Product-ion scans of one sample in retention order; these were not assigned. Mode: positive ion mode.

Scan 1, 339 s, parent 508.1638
|Ion m/z|intensity|
|---:|---:|
|112.0787|320|
|125.1009|299|
|136.0784|431|
|139.1107|389|
|150.0615|347|
|151.1165|389|
|162.0624|458|
|193.1287|361|
|212.1611|375|
|220.9909|396|
|224.1989|354|
|234.1449|326|
|237.1020|292|
|280.2193|292|
|281.0860|465|
|328.9076|305|
|329.8828|451|
|365.7958|285|
|369.2409|285|
|374.6950|285|
|381.2142|292|
|384.2354|320|
|410.3028|722|
|425.9506|333|
|427.8874|312|
|428.3128|1000|
|431.1374|500|
|446.3233|521|
|447.3347|285|
|448.2251|451|
|449.2234|542|
|450.2197|431|
|451.2267|326|
|470.3262|444|
|488.3375|382|
|489.3481|312|

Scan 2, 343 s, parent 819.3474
|Ion m/z|intensity|
|---:|---:|
|146.9817|34|
|221.0570|31|
|321.1409|137|
|421.2316|1000|
|422.2337|213|
|423.2384|42|

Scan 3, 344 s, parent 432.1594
|Ion m/z|intensity|
|---:|---:|
|115.0583|1000|
|149.0198|604|
|153.0577|673|
|158.9635|931|
|181.0522|638|
|185.9803|897|
|205.0700|604|
|212.0102|724|
|327.9443|638|
|396.3401|673|
|399.2436|569|
|400.2403|897|
|403.4277|863|

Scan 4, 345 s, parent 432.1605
|Ion m/z|intensity|
|---:|---:|
|147.0801|374|
|226.9459|1000|
|249.9863|384|
|269.0882|404|
|275.8915|647|
|282.1343|475|
|288.9169|364|
|293.2016|353|
|323.3402|414|
|325.1464|374|
|327.1842|505|
|355.1818|485|
|364.9585|374|
|412.2694|353|
|417.7670|434|
|428.2574|495|

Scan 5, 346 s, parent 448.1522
|Ion m/z|intensity|
|---:|---:|
|156.1359|634|
|185.1183|717|
|189.1802|784|
|191.8971|600|
|221.1535|933|
|231.1246|700|
|232.1241|1000|
|251.1773|634|
|274.2282|583|
|279.1706|634|
|293.2041|933|
|304.1974|784|
|315.1905|683|
|323.2153|700|
|325.0892|683|
|344.1633|650|
|347.8837|650|
|367.2206|600|
|367.2549|784|
|368.2548|583|
|373.1351|683|
|377.1605|683|
|379.0450|667|
|388.3382|734|
|393.4256|800|
|393.6902|817|
|413.3493|817|
|430.3181|667|
|445.3264|984|
|446.2450|600|

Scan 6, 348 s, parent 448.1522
|Ion m/z|intensity|
|---:|---:|
|147.1142|903|
|156.9828|775|
|203.1086|920|
|224.2692|742|
|232.9316|903|
|239.9483|823|
|273.1257|791|
|288.9243|581|
|308.9647|726|
|314.8694|581|
|315.1909|629|
|332.8864|581|
|337.1555|629|
|338.1538|726|
|339.2013|678|
|351.6955|758|
|365.1950|758|
|365.9598|806|
|370.2477|597|
|373.1304|1000|
|376.0641|613|
|383.1909|597|
|388.7036|806|
|407.1424|758|
|410.9580|645|
|413.3094|758|
|428.2294|597|
|445.2010|806|

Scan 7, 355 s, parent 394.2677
|Ion m/z|intensity|
|---:|---:|
|107.9706|681|
|129.0603|710|
|149.0295|826|
|151.9984|667|
|238.0773|855|
|248.9805|522|
|297.1269|783|
|311.2036|595|
|313.8774|566|
|314.8796|551|
|317.2100|1000|
|319.1920|638|
|320.2595|609|
|327.0800|667|
|327.9372|623|
|328.1931|551|
|330.8918|522|
|331.1779|537|
|333.1001|638|
|335.0207|667|
|353.2227|754|
|369.0495|580|
|391.2850|595|
|392.3144|595|

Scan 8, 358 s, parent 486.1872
|Ion m/z|intensity|
|---:|---:|
|117.0715|27|
|121.0625|26|
|121.1022|29|
|129.0417|45|
|142.0768|46|
|143.0820|27|
|149.0605|33|
|153.0503|31|
|156.1371|72|
|157.0393|70|
|157.0997|26|
|158.0466|27|
|159.0400|81|
|159.1157|39|
|173.0582|28|
|175.1125|37|
|176.1137|29|
|181.0898|44|
|189.0669|49|
|210.1873|48|
|211.0881|42|
|213.0821|32|
|217.0622|42|
|270.1246|46|
|271.1098|89|
|273.1131|56|
|312.6694|27|
|349.1916|27|
|365.1527|28|
|419.1841|30|
|426.2415|1000|
|426.3490|31|
|427.2416|283|
|427.3193|32|
|428.2389|288|
|429.2404|53|

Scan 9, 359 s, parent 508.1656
|Ion m/z|intensity|
|---:|---:|
|157.0402|135|
|189.0680|57|
|210.1878|76|
|293.0930|59|
|448.2219|1000|
|449.2265|237|
|450.2200|343|
|451.2232|102|

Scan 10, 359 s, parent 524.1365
|Ion m/z|intensity|
|---:|---:|
|165.0682|623|
|199.0954|836|
|242.1263|786|
|302.9250|639|
|330.8413|590|
|354.8222|590|
|400.1570|672|
|425.5153|721|
|429.2180|639|
|437.8492|639|
|447.8626|721|
|453.9945|1000|
|476.2296|869|
|521.1398|606|

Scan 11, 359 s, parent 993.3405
|Ion m/z|intensity|
|---:|---:|
|448.2247|58|
|449.2226|33|
|450.2188|32|
|451.2110|27|
|508.2435|1000|
|509.2462|245|
|510.2417|499|
|511.2453|67|
|512.2495|23|

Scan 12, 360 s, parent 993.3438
|Ion m/z|intensity|
|---:|---:|
|448.2220|106|
|449.2271|34|
|450.2172|31|
|508.2438|1000|
|509.2456|284|
|510.2424|389|
|511.2441|81|

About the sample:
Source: Cyanobacteria
Instrument: maXis
Preparation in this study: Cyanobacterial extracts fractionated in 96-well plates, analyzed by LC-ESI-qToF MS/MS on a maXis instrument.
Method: LC-ESI-qToF MS/MS, maXis
Title: Cyanobacteria
Accession: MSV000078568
